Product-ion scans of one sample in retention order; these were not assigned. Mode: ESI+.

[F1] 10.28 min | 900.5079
strong (>30%): 599.5010 600.5058 601.5164 602.5202 603.5305 604.5375 882.7587
medium (5-30%): 575.4995 576.5057 597.4858 598.4894 605.5408 625.5151 626.5250 864.7535 883.7667
weak (<5%): 261.2222 263.2367 265.2533 339.2908 578.5250 628.5405

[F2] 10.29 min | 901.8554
strong (>30%): 600.5054 601.5110 602.5176 603.5252 604.5305 605.5406 884.7709
medium (5-30%): 576.5079 577.5101 578.5164 598.4955 599.4960 606.5427 626.5205 627.5240 628.5273 866.7585 883.7618 898.9288
weak (<5%): 263.2351 339.2847 579.5246

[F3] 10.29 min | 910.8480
strong (>30%): 589.5172 892.8487 903.7371
medium (5-30%): 269.2261 287.2368 327.2873 563.5032 577.5164 591.5317 611.5026 612.6034 613.5174 623.5012 625.5139 630.6252 637.5172 828.7239 893.7598
weak (<5%): 203.1799 262.2548 337.2740 565.5198

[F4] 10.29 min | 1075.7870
strong (>30%): 195.0361 1075.7927
medium (5-30%): 116.9693 589.5244 910.7297 998.7857
weak (<5%): 589.5495 892.8443 893.7582 905.7537 1015.6788 1015.8541

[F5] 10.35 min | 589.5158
strong (>30%): 589.5174
medium (5-30%): 395.0699
weak (<5%): 95.0913 133.1036 201.0428 263.2386 587.6440

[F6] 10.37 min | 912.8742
strong (>30%): 599.5037 613.5233 615.5364 894.8651 895.7750 912.8700
medium (5-30%): 264.2695 563.5076 575.4954 589.5180 601.5169 612.6132 617.5462 625.5172 627.5341 630.6143 632.6368 639.5392 650.6427 653.5457 854.7379 877.7569

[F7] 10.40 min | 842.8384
strong (>30%): 842.8349
medium (5-30%): 236.2367 264.2674 537.4871 563.4919 577.5157 586.5944
weak (<5%): 250.2519 312.3247 563.5159 564.5071 565.5214 600.5050 614.6183 840.0612

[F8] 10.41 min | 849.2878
strong (>30%): 551.5027 575.5038
medium (5-30%): 549.4885 577.5183
weak (<5%): 313.2738 547.4748 552.5015 576.5071 603.5303 813.7480

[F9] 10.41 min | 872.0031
strong (>30%): 551.5103 575.5038
medium (5-30%): 263.2536 264.2647 265.2716 549.4831 577.5164 588.6049 603.5392 615.6312
weak (<5%): 175.1500 237.2409 339.2865 574.4915 601.5084

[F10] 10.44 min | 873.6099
strong (>30%): 575.5051 577.5191 601.5189
medium (5-30%): 527.4760 573.5046 576.5029 600.4949 602.5139 813.4088 839.7711 856.7467 857.7542 857.7907
weak (<5%): 231.2101 261.2189 339.2946 579.5234 590.5383 601.5465 603.5427

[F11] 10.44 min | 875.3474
strong (>30%): 575.5029 577.5181 601.5186
medium (5-30%): 603.5340 857.7588
weak (<5%): 263.2371 265.2524 573.4857 576.5092 578.5248 579.5319 602.5255 839.7458

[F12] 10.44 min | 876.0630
strong (>30%): 575.5023 576.5056 577.5172 578.5204 601.5178 602.5211
medium (5-30%): 263.2367 574.4904 580.5367 603.5345 604.5350 840.7507 858.7620
weak (<5%): 239.2366 264.2401 265.2525 313.2740 339.2894 573.4868 579.5349 873.0123

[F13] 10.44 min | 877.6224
strong (>30%): 575.5035 576.5049 577.5128 578.5197 579.5246 601.5183 602.5203 603.5231 604.5285
medium (5-30%): 265.2515 574.4910 580.5282 605.5408 860.7695 875.7881
weak (<5%): 239.2390 247.2429 263.2361 264.2393 266.2559 339.2895 606.5435

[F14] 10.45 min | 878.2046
strong (>30%): 576.5063 577.5114 578.5162 579.5247 580.5265 602.5209 603.5249 604.5306
medium (5-30%): 575.4971 601.5163 605.5355 606.5488 860.7684
weak (<5%): 264.2383 265.2516 266.2605 340.2882 553.5043 842.7523

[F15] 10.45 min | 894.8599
strong (>30%): 894.8611
medium (5-30%): 264.2683 614.6240
weak (<5%): 262.2526 392.3873 579.5336 612.6050

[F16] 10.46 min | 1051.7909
strong (>30%): 195.0359 1051.7881
medium (5-30%): 116.9675 905.7502
weak (<5%): 906.7312

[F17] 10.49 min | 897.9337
strong (>30%): 589.5166 591.5306 601.5167 603.5317
medium (5-30%): 265.2551 575.4960 615.5327 617.5529
weak (<5%): 263.2367 327.2917 339.2878 576.4999 577.5243 587.5018 600.4993 602.5236 614.5142 629.5469 871.7581 879.7913 888.7823 895.0226

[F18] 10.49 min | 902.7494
strong (>30%): 600.5070 601.5124 602.5216 603.5267 604.5372 605.5405 885.7809
medium (5-30%): 577.5193 578.5187 579.5237 599.5054 606.5529 607.5564 628.5363 629.5428 867.7732 884.7837 899.9482
weak (<5%): 339.2905 552.5085 553.5109 627.5328

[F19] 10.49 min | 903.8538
strong (>30%): 601.5103 602.5181 603.5264 604.5329 605.5406 606.5445 886.7825
medium (5-30%): 263.2340 578.5233 579.5261 580.5342 599.5021 600.5039 607.5571 608.5607 628.5377 629.5447 630.5453 868.7678 885.7800
weak (<5%): 553.5159 900.9495

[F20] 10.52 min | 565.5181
strong (>30%): 371.0562 565.5154
medium (5-30%): 195.0355 329.0063
weak (<5%): 119.0017 237.0788 268.9472 311.0033 371.0896

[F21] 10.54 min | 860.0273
strong (>30%): 577.5172 603.5331
medium (5-30%): 265.2520 551.4987 841.7658
weak (<5%): 239.2359 247.2412 313.2733 339.2894 529.4991 549.4870 575.6984 578.5338 605.5437

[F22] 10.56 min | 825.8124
strong (>30%): 551.5010 552.5059
medium (5-30%): 523.4699 524.4735 580.5381
weak (<5%): 579.5344

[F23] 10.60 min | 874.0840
strong (>30%): 264.2663 265.2726 574.4907 575.5039 576.5042 577.5139 600.5038 601.5134 616.6310 617.6353
medium (5-30%): 135.1140 263.2322 266.2730 266.2976 573.4882 574.4784 578.5186 599.4991 600.5247 615.6313 856.7761
weak (<5%): 603.5411

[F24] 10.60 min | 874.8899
strong (>30%): 575.5020 577.5167 601.5187
medium (5-30%): 603.5425 857.7620
weak (<5%): 263.2383 265.2551 573.4777 576.5135 578.5356 839.7446

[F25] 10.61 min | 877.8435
strong (>30%): 577.5175 578.5206 603.5334 604.5372
medium (5-30%): 265.2525 575.5029 576.5063 579.5344 580.5361 860.7777
weak (<5%): 239.2368 266.2560 339.2891 602.6253 605.5551 606.5496 875.0209

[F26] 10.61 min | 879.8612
strong (>30%): 578.5213 579.5256 580.5291 604.5374 605.5411 606.5444
medium (5-30%): 576.5071 577.5148 581.5410 582.5435 603.5327 862.7803
weak (<5%): 265.2514 266.2553 575.5026 877.0203

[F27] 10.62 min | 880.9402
strong (>30%): 578.5176 579.5242 580.5283 581.5320 605.5411 606.5437 607.5483
medium (5-30%): 577.5134 582.5440 583.5477 604.5364 863.7874
weak (<5%): 266.2557 576.5056 603.5429 608.5581 878.0175

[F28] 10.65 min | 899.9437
strong (>30%): 602.5194 896.7636
medium (5-30%): 577.5148 578.5150 592.5349 599.4951 600.5053 600.5229 603.5186 604.5361 626.5244 882.7679 896.8134
weak (<5%): 264.2975 266.3038 601.5146 614.4961 615.5264 864.7900 882.7360 882.7989 896.8344

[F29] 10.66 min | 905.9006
strong (>30%): 603.5281 604.5343 605.5411 606.5461 607.5563 608.5605
medium (5-30%): 576.5073 601.5183 602.5216 632.5651 888.7991
weak (<5%): 265.2522 575.5054 579.5266 631.5596 870.7916 902.9490

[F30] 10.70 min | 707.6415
strong (>30%): 59.0649 321.2121 707.6465

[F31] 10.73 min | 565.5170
strong (>30%): 371.0556 565.5198
medium (5-30%): 195.0367 311.0063 329.0130
weak (<5%): 116.9643 135.1159 136.1193 147.1185 182.8409 195.0648 202.1716 268.9481 353.0737

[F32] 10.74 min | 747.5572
strong (>30%): 319.1953 369.3504 747.5629
medium (5-30%): 233.2307 379.2195
weak (<5%): 119.0888 121.1015 133.1013 147.1187 147.1264 149.1342 161.1324 161.1427 175.1493 259.2381

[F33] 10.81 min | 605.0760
strong (>30%): 217.0163 411.0454
medium (5-30%): 121.1028 163.1488 247.2436 265.2534 266.2567 267.2690 339.2957 587.0568 603.5330 603.5612 605.0692
weak (<5%): 79.0605 81.0733 83.0934 95.0893 123.1206 135.1231 149.1383 340.2937 410.9834

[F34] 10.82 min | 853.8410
strong (>30%): 552.5061 579.5353 580.5380
medium (5-30%): 551.5050
weak (<5%): 608.5610 608.5769

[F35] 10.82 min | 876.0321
strong (>30%): 575.5028 576.5066 577.5182 578.5226 601.5169 602.5222
medium (5-30%): 604.5363 840.7629 858.7661 872.9959
weak (<5%): 263.2361 265.2549 295.0639 337.2793 547.3389 579.5391 603.5258 799.6395 857.7043 857.7351 873.0446

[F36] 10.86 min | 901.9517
strong (>30%): 601.5218 602.5256 603.5364 604.5374
medium (5-30%): 578.5238 600.5093 604.5820 605.5570 617.5649 627.5313 628.5383 884.7769 887.7809
weak (<5%): 263.2358 579.5778 606.5539 617.5035 645.5668

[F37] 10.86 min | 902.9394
strong (>30%): 603.5354
medium (5-30%): 577.5182 601.5193 605.5485 629.5508
weak (<5%): 549.4834 602.5186 646.6517 885.7861

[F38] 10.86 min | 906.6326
strong (>30%): 603.5353 604.5368 605.5454 606.5541 607.5587
medium (5-30%): 577.5151 608.5672 609.5764 632.5715 633.5760 889.8138
weak (<5%): 265.2510 341.3001 576.5056 578.5240 579.5281 631.5717 888.8123 902.9507 903.9481

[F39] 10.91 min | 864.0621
strong (>30%): 563.5406 564.5432 589.5532 590.5605
medium (5-30%): 577.5191 578.5247 846.7978
weak (<5%): 592.5793 604.5308

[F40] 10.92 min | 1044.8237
strong (>30%): 195.0368 935.7986 1044.8113
medium (5-30%): 997.7930 1009.7133 1027.8246
weak (<5%): 196.0369 699.6233 935.8477 949.6063

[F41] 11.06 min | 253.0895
strong (>30%): 59.0646 116.9689 195.0359
medium (5-30%): 134.9792 253.0888
weak (<5%): 88.9378 114.9521 152.9892

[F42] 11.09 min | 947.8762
strong (>30%): 947.8690
medium (5-30%): 577.5186 578.5178 647.5938 648.6000 674.6135
weak (<5%): 591.5278 603.5406 604.5366 605.5476 606.5532 620.5574 625.5154 645.5923 646.5795 659.5809 660.5916 667.5658 673.6131 930.8422 944.8124 944.9049

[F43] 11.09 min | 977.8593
strong (>30%): 603.6257 649.5312 651.5294 783.5782

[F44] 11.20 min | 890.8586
strong (>30%): 591.5684 593.5834 617.5853
medium (5-30%): 575.5059 577.5160 589.5510 591.5280 603.5284 605.5421 619.5993 873.8207
weak (<5%): 263.2535 551.4904 565.5464 645.6215

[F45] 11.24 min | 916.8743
strong (>30%): 617.5869 619.5995 643.5995
medium (5-30%): 601.5146 603.5460 645.6172 671.6277 899.8384 899.8673 913.9512
weak (<5%): 615.5627 631.5779

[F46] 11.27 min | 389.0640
strong (>30%): 116.9688 195.0361
medium (5-30%): 371.0553 389.0650
weak (<5%): 134.9786 152.9890

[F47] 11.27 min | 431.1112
strong (>30%): 195.0358 237.0824
medium (5-30%): 116.9688 431.1128
weak (<5%): 134.9778

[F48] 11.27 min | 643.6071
strong (>30%): 111.1345 121.0975

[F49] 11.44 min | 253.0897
strong (>30%): 59.0646 116.9688 195.0363
medium (5-30%): 134.9781 253.0885
weak (<5%): 88.9384 114.9524 152.9890

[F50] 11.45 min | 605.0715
strong (>30%): 217.0173 411.0454
medium (5-30%): 587.0466 605.0721

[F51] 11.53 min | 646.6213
strong (>30%): 646.6163
weak (<5%): 85.1037 99.1121 588.2637

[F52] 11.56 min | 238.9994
strong (>30%): 116.9676 117.9738 197.0387 238.9986
medium (5-30%): 59.0545 77.0403 163.0768 170.0784 196.0386 197.0905
weak (<5%): 105.0351 110.0219 137.0311 163.0905

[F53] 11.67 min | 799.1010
strong (>30%): 217.0172 411.0452 605.0750
medium (5-30%): 587.0609 799.1038
weak (<5%): 393.0374 781.0825

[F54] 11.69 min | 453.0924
strong (>30%): 259.0646
medium (5-30%): 217.0177 453.0946

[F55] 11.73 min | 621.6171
strong (>30%): 621.6190
medium (5-30%): 71.0889
weak (<5%): 57.0371 57.0765 85.1028 113.1353 195.0345 281.0186 335.1794 426.9967 427.2459 509.1802 591.3823 603.4598

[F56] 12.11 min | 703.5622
strong (>30%): 703.5667
medium (5-30%): 184.0735 615.4758 685.5551
weak (<5%): 247.1300 315.1916 317.2062 335.2174 407.3300 509.2984 563.4403 614.4657

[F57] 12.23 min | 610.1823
strong (>30%): 393.0373 394.0410 610.1822
medium (5-30%): 217.0190 218.0207 281.0511 355.0702 549.9534 592.0493
weak (<5%): 221.0844

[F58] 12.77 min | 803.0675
strong (>30%): 393.0362 609.0474 803.0720
weak (<5%): 217.0183 377.0631

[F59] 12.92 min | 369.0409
strong (>30%): 116.9691 193.0221 195.0372 326.9928 369.0407
medium (5-30%): 156.9956 177.0226 308.9446 351.0260
weak (<5%): 114.9566 118.9818 128.9697 134.9749 267.8838

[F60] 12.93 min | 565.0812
strong (>30%): 371.0539
medium (5-30%): 195.0359 310.9974 329.0069 565.0825
weak (<5%): 116.9691 268.9486 353.0443

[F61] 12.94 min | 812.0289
strong (>30%): 618.0054 812.0283
medium (5-30%): 441.9850
weak (<5%): 515.9121 575.9695

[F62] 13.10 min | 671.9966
strong (>30%): 441.9859 618.0021 636.0144 671.9912
medium (5-30%): 195.0375 339.8861 477.9648
weak (<5%): 355.8792 357.8872 371.8813 459.9921 532.8978 611.7708 618.0476 636.0627

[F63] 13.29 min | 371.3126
strong (>30%): 116.9688 195.0360
medium (5-30%): 268.9493 310.9983 329.0078 353.0444
weak (<5%): 118.9840 134.9784 159.0151 184.8561 252.9536 295.0001

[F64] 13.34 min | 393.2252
strong (>30%): 149.0240 195.0358 232.9835 393.2209
medium (5-30%): 116.9682 199.1441 293.0034 314.9782 332.9306 332.9834 374.9292 374.9661
weak (<5%): 167.0355 374.9906

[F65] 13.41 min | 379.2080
strong (>30%): 149.0234 379.2052
medium (5-30%): 101.0607 113.1340 119.0710 121.0323 195.0370 214.9521 256.9673
weak (<5%): 57.0722 71.0877 116.9678 249.0761

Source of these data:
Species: Homo sapiens
Sample: material: plasma; method: QTOF positive mode
Title: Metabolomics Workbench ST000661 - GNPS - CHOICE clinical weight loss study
